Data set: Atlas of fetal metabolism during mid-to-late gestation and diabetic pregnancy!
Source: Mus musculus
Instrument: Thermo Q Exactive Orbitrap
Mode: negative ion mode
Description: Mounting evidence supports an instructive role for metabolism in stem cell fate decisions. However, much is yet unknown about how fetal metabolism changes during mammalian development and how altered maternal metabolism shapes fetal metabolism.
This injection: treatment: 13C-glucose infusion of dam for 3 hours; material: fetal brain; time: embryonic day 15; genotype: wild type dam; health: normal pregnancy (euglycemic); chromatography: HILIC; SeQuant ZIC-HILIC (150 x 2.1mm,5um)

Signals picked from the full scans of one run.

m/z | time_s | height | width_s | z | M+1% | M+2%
274.8796 | 769 | 1.8e4 | 20 | - | - | -
306.0752 | 769 | 1.6e4 | 66 | - | - | -
194.8745 | 769 | 1.3e4 | 70 | - | - | -
319.0620 | 772 | 1.2e5 | 20 | - | - | -
182.9302 | 772 | 3.6e4 | 36 | - | - | -
116.9406 | 772 | 1.4e4 | 63 | - | - | -
94.9914 | 775 | 1.6e5 | 30 | - | - | -
341.1903 | 775 | 5.0e4 | 20 | - | - | -
343.0618 | 775 | 3.8e4 | 50 | - | - | -
173.1268 | 775 | 3.6e4 | 36 | - | - | -
194.9449 | 775 | 1.4e4 | 112 | - | - | -
197.9564 | 775 | 1.3e4 | 285 | - | - | -
271.0803 | 779 | 9.1e4 | 30 | - | - | -
173.0774 | 779 | 5.0e4 | 17 | - | - | -
118.0493 | 779 | 4.9e4 | 81 | - | - | -
315.0437 | 779 | 4.7e4 | 33 | - | - | -
154.0606 | 779 | 4.6e4 | 49 | - | - | -
173.0952 | 779 | 4.1e4 | 27 | - | - | -
156.0762 | 779 | 3.9e4 | 27 | - | - | -
445.1913 | 779 | 3.4e4 | 20 | - | - | -
173.1634 | 779 | 3.1e4 | 27 | - | - | -
173.0966 | 779 | 2.9e4 | 26 | - | - | -
467.1732 | 779 | 2.7e4 | 20 | - | - | -
184.9517 | 779 | 2.6e4 | 206 | - | - | -
295.0412 | 779 | 2.3e4 | 33 | - | - | -
94.9685 | 779 | 2.2e4 | 132 | - | - | -
485.0239 | 779 | 2.2e4 | 30 | - | - | -
369.1842 | 779 | 2.2e4 | 23 | - | - | -
381.2016 | 779 | 2.1e4 | 91 | - | - | -
489.1557 | 779 | 2.0e4 | 20 | - | - | -
317.0229 | 779 | 1.5e4 | 33 | - | - | -
385.1723 | 779 | 1.5e4 | 13 | - | - | -
293.0498 | 779 | 1.4e4 | 33 | - | - | -
407.1412 | 779 | 1.3e4 | 13 | - | - | -
373.0644 | 779 | 1.3e4 | 26 | - | - | -
347.2145 | 782 | 1.7e5 | 20 | 1 | 13 | -
154.9458 | 782 | 1.4e5 | 204 | - | - | -
235.0776 | 782 | 1.3e5 | 33 | 1 | 9 | -
293.0621 | 782 | 9.7e4 | 33 | - | - | -
384.1906 | 782 | 8.6e4 | 30 | 1 | 12 | -
